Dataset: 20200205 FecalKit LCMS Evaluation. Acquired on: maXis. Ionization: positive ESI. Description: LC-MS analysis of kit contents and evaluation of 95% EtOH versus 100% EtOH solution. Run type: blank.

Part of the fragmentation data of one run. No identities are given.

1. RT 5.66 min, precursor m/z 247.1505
[83.0542, 49]
[84.9305, 84]
[124.0624, 999]
[139.0140, 58]
[148.0620, 134]
[165.0910, 69]
[173.0708, 97]
[175.8663, 56]
[186.8059, 65]
[204.9798, 107]
[216.0837, 62]
[219.9605, 55]
[220.9922, 91]
[221.1751, 67]
[222.8827, 55]
[230.9587, 58]
[235.8403, 28]

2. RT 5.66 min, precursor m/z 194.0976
[115.9316, 75]
[125.9346, 64]
[125.9674, 90]
[128.9555, 32]
[130.9783, 131]
[134.9343, 64]
[135.0180, 145]
[136.0242, 46]
[139.0898, 62]
[149.0365, 87]
[152.9534, 115]
[154.0469, 64]
[164.0475, 89]
[165.0316, 50]
[169.9726, 71]
[171.9406, 37]
[173.0080, 53]
[179.0106, 82]
[179.9752, 73]
[188.9017, 59]
[194.1005, 999]

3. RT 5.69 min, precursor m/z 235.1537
[81.9925, 69]
[95.0585, 79]
[99.0134, 61]
[123.0531, 73]
[128.0375, 53]
[145.0400, 89]
[148.9912, 53]
[150.9217, 56]
[159.9326, 46]
[174.9194, 40]
[176.0891, 48]
[176.9893, 63]
[179.0880, 132]
[188.9508, 64]
[189.0226, 51]
[189.9950, 61]
[193.9859, 74]
[196.0146, 63]
[203.0176, 81]
[205.9087, 63]
[209.9249, 46]
[210.9111, 71]
[211.9961, 51]
[212.0118, 61]
[218.0090, 48]
[222.1169, 66]
[232.0862, 91]
[235.1529, 999]

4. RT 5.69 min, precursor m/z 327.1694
[76.9736, 202]
[80.9999, 141]
[109.0744, 98]
[111.0922, 92]
[112.9611, 123]
[114.9172, 120]
[130.9852, 104]
[135.9606, 80]
[139.9849, 113]
[142.9258, 169]
[150.8721, 107]
[175.0919, 86]
[178.9187, 135]
[184.9028, 83]
[214.9016, 144]
[232.9082, 126]
[254.8951, 80]
[269.1967, 107]
[280.0778, 156]
[283.9382, 104]
[288.9500, 92]
[306.8654, 116]
[308.1997, 92]
[309.0834, 123]
[309.2310, 101]
[324.9164, 110]
[325.1100, 98]
[327.1702, 999]

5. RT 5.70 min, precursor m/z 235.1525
[84.9290, 80]
[100.9622, 118]
[134.8757, 94]
[134.9405, 107]
[142.9780, 80]
[151.0946, 109]
[154.9158, 87]
[155.0255, 129]
[157.0067, 74]
[158.9730, 76]
[167.9591, 69]
[171.8815, 89]
[176.9864, 78]
[179.0858, 170]
[179.1251, 69]
[181.0208, 74]
[181.0957, 85]
[187.9683, 107]
[188.9492, 71]
[194.9590, 114]
[201.9973, 78]
[208.8998, 103]
[210.9326, 89]
[211.9899, 76]
[213.9051, 118]
[218.0784, 80]
[230.9373, 82]
[235.1530, 999]

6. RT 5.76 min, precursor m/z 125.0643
[83.0305, 67]
[83.9455, 58]
[84.9307, 999]
[102.9399, 121]
[123.0781, 83]
[125.0626, 492]

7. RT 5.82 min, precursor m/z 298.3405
[109.0742, 590]
[110.9512, 999]
[111.0884, 590]
[112.9635, 605]
[122.0766, 772]
[166.9696, 742]
[181.9577, 500]
[186.0415, 545]
[186.2033, 590]
[188.8481, 575]
[203.0116, 621]
[204.9459, 984]
[214.8521, 726]
[222.9006, 560]
[232.9148, 514]
[232.9772, 605]
[233.9358, 711]
[242.9317, 545]
[253.2022, 514]
[257.9482, 575]
[263.1501, 862]
[264.9177, 530]
[268.9351, 545]
[271.8866, 635]
[273.9545, 893]
[280.1527, 514]
[280.8984, 530]
[282.1299, 590]

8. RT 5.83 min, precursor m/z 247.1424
[94.0466, 91]
[113.9369, 51]
[124.0624, 999]
[125.0649, 63]
[160.8991, 66]
[186.9852, 72]
[189.0938, 102]
[194.1199, 178]
[202.1853, 133]
[204.9863, 59]
[205.0606, 97]
[207.1154, 51]
[215.0957, 80]
[215.1333, 93]
[230.8846, 53]

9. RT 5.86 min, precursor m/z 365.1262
[90.9458, 170]
[99.0147, 79]
[99.0881, 81]
[123.0545, 86]
[124.9067, 86]
[178.8683, 79]
[191.8921, 84]
[195.0719, 93]
[195.9562, 105]
[203.0902, 88]
[206.9096, 96]
[224.8967, 88]
[226.9523, 127]
[239.8366, 72]
[295.1135, 86]
[306.9435, 79]
[309.9485, 79]
[316.9821, 76]
[322.9821, 91]
[339.8759, 112]
[341.0120, 96]
[341.1344, 76]
[343.1483, 115]
[345.2067, 84]
[348.2248, 93]
[360.9552, 79]
[363.2313, 74]
[365.1269, 999]

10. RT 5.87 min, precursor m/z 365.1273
[80.9164, 87]
[116.9751, 70]
[135.0583, 68]
[176.9307, 153]
[184.9951, 60]
[193.0495, 77]
[201.0099, 85]
[219.0022, 74]
[239.9686, 128]
[250.9036, 79]
[273.1410, 70]
[275.1541, 79]
[282.8867, 60]
[284.9969, 87]
[297.1051, 103]
[307.1494, 68]
[308.9365, 72]
[310.3773, 72]
[310.8546, 79]
[317.0874, 79]
[317.2016, 79]
[323.0698, 81]
[325.2196, 68]
[327.1766, 62]
[352.3887, 64]
[356.9567, 97]
[363.1298, 114]
[365.1281, 999]

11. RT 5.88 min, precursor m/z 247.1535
[84.9284, 89]
[124.0611, 999]
[125.0638, 104]
[129.9932, 80]
[139.0453, 84]
[146.9817, 89]
[148.0676, 186]
[165.0989, 74]
[168.9983, 80]
[170.9777, 95]
[179.0877, 59]
[185.1135, 78]
[203.1212, 76]
[204.8743, 74]
[206.1266, 82]
[206.9027, 65]
[212.1178, 70]
[222.8801, 49]
[228.2081, 66]
[236.0690, 57]

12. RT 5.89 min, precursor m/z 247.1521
[110.0080, 42]
[112.8957, 40]
[114.8926, 122]
[124.0616, 999]
[125.0645, 36]
[130.9547, 47]
[140.0434, 62]
[147.8882, 47]
[148.0653, 48]
[157.9992, 55]
[162.9032, 38]
[165.0936, 50]
[173.0181, 46]
[175.9106, 63]
[189.0932, 58]
[189.9434, 57]
[191.0184, 39]
[204.9763, 26]
[206.1241, 71]
[206.8692, 34]
[212.1274, 73]
[212.9193, 47]
[219.0014, 46]
[243.9668, 32]
[247.1529, 117]
